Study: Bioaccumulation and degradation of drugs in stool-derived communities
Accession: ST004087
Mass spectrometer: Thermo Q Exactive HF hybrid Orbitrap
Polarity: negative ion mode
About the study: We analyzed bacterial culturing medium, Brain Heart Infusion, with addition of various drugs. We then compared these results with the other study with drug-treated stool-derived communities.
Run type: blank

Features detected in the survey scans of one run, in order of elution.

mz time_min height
274.8872 2.92 4.2e4
406.8230 2.92 4.1e4
338.8357 2.92 4.0e4
404.8748 2.92 3.9e4
200.8899 2.92 3.8e4
296.8716 2.92 3.8e4
186.8652 2.92 3.6e4
436.8126 2.92 3.6e4
304.8750 2.92 3.4e4
374.8854 2.92 3.3e4
284.8426 2.92 3.1e4
222.9154 2.92 3.0e4
180.9305 2.92 3.0e4
268.8779 2.92 2.8e4
224.9627 2.92 2.5e4
444.8203 2.92 2.3e4
176.9354 2.93 2.5e5
210.9622 2.93 1.7e5
237.8975 2.93 9.9e4
352.9035 2.93 7.4e4
152.9038 2.93 7.1e4
346.8428 2.93 6.6e4
159.9646 2.93 5.7e4
170.9905 2.93 5.4e4
179.8916 2.93 5.3e4
174.9464 2.93 4.0e4
142.9744 2.93 3.7e4
267.0098 2.93 3.2e4
208.9466 2.93 3.2e4
318.8535 2.93 3.2e4
119.0243 2.93 3.1e4
224.9989 2.93 2.5e4
124.9542 2.93 2.1e4
171.9100 2.94 2.2e5
185.0063 2.94 4.5e4
152.9998 2.94 3.7e4
132.9456 2.94 3.6e4
149.0079 2.94 3.1e4
235.0035 2.94 3.0e4
98.9730 2.94 2.7e4
331.0224 2.94 2.7e4
249.0192 2.94 2.6e4
176.0559 2.94 2.6e4
151.0506 2.94 2.4e4
78.9581 2.95 2.2e5
154.0615 2.95 1.3e5
398.0844 2.95 1.2e5
326.0787 2.95 1.1e5
111.0079 2.95 1.1e5
376.1026 2.95 8.3e4
378.0504 2.95 6.1e4
280.0734 2.95 5.8e4
394.0662 2.95 5.8e4
181.1451 2.95 5.6e4
496.0615 2.95 4.6e4
142.9809 2.95 3.6e4
420.0666 2.95 3.3e4
316.1233 2.95 2.0e5
173.1039 2.95 1.8e5
361.3042 2.95 1.2e5
140.9854 2.95 1.1e5
247.1294 2.95 9.4e4
243.1438 2.95 9.0e4
383.2861 2.95 7.7e4
265.1260 2.95 7.6e4
459.2814 2.95 6.6e4
277.1190 2.95 6.6e4
238.1069 2.95 5.6e4
384.1108 2.95 5.4e4
163.1211 2.95 4.6e4
241.0918 2.95 4.3e4
137.1195 2.95 4.3e4
357.1369 2.95 4.1e4
328.0790 2.95 4.1e4
320.0661 2.95 3.9e4
226.1537 2.95 3.8e4
436.0820 2.95 3.4e4
264.1098 2.95 3.1e4
103.0028 2.95 2.8e4
234.1579 2.95 2.5e4
173.0088 2.95 2.5e4
283.0211 2.95 2.2e4
147.0292 2.96 2.3e5
362.8757 2.96 1.3e5
368.0948 2.96 1.2e5
133.0135 2.96 1.1e5
88.9871 2.96 1.0e5
286.9510 2.96 7.2e4
294.1414 2.96 6.5e4
216.1248 2.96 4.8e4
289.0116 2.96 3.6e4
231.8687 2.96 3.4e4
185.9469 2.96 3.3e4
419.0371 2.96 3.1e4
291.0288 2.96 3.0e4
142.9434 2.96 2.2e4
349.0129 2.96 2.2e4
205.0289 2.96 2.1e4
221.1357 2.97 2.2e5
351.0504 2.97 1.5e5
289.1234 2.97 9.9e4
367.0661 2.97 9.7e4
236.0709 2.97 8.0e4
475.2164 2.97 5.6e4
253.0736 2.97 5.4e4
195.0506 2.97 4.2e4
283.1064 2.97 4.1e4
403.0215 2.97 3.9e4
293.0486 2.97 3.3e4
373.0102 2.97 3.1e4
177.0400 2.97 2.8e4
353.0245 2.97 2.3e4
360.8812 2.97 2.2e4
357.1106 2.97 2.1e4
409.2295 2.97 1.1e5
477.2170 2.97 6.9e4
353.0508 2.97 4.3e4
435.0534 2.97 4.0e4
289.0500 2.97 3.8e4
208.9342 2.97 3.5e4
255.0262 2.97 3.5e4
307.0450 2.97 3.4e4
126.0189 2.97 2.7e4
165.0188 2.97 2.6e4
243.1713 2.97 2.4e4
269.0056 2.97 2.2e4
72.0081 2.97 2.2e4
369.0665 2.98 1.3e5
303.0746 2.98 1.1e5
437.0538 2.98 4.5e4
363.8763 2.98 3.1e4
234.8717 2.98 3.1e4
405.0207 2.98 3.0e4
303.0278 2.98 2.7e4
138.9869 2.98 2.2e4
185.0815 2.98 2.1e4
103.9756 2.99 6.7e4
371.0617 2.99 3.4e4
144.9261 2.99 2.1e4
198.8944 2.99 1.6e5
116.9201 2.99 1.5e5
223.9084 2.99 9.9e4
89.9248 2.99 7.5e4
136.8938 2.99 3.0e4
156.8998 2.99 2.9e4
84.9898 2.99 2.6e4
286.8415 2.99 2.5e4
408.8461 2.99 2.4e4
154.0503 2.99 2.1e4
260.9163 3.00 2.1e5
90.9327 3.00 1.8e5
266.8823 3.00 1.1e5
112.9808 3.00 9.1e4
262.9119 3.00 8.9e4
340.8601 3.00 8.4e4
342.8549 3.00 8.1e4
148.9383 3.00 6.9e4
92.9282 3.00 6.8e4
102.9327 3.00 6.4e4
200.8898 3.00 5.8e4
268.8777 3.00 4.4e4
392.8376 3.00 4.3e4
390.8408 3.00 4.3e4
196.9214 3.00 4.0e4
410.8425 3.00 3.5e4
344.8249 3.00 3.4e4
174.8634 3.00 3.2e4
406.8467 3.00 3.1e4
104.9281 3.00 2.8e4
91.9203 3.00 2.7e4
318.8536 3.00 2.6e4
215.8845 3.00 2.5e4
123.0192 3.00 2.5e4
217.8536 3.00 2.5e4
150.9337 3.00 2.4e4
344.8506 3.00 2.4e4
322.8868 3.00 2.3e4
188.8656 3.00 2.2e4
354.8286 3.00 2.2e4
211.9141 3.00 2.1e4
154.9042 3.00 8.4e4
388.8417 3.00 6.0e4
209.9187 3.00 6.0e4
218.8534 3.00 4.4e4
402.8570 3.00 3.0e4
277.9064 3.00 2.8e4
68.9842 3.00 2.7e4
150.9156 3.00 2.5e4
348.8207 3.00 2.2e4
163.9129 3.00 2.2e4
203.1033 3.00 2.1e4
112.9628 3.01 1.8e5
328.9039 3.01 1.4e5
116.9047 3.01 6.8e4
119.9067 3.01 2.8e4
228.1240 3.01 2.2e4
160.0609 3.01 2.2e4
330.8993 3.01 6.3e4
334.8701 3.01 5.4e4
396.8910 3.01 5.2e4
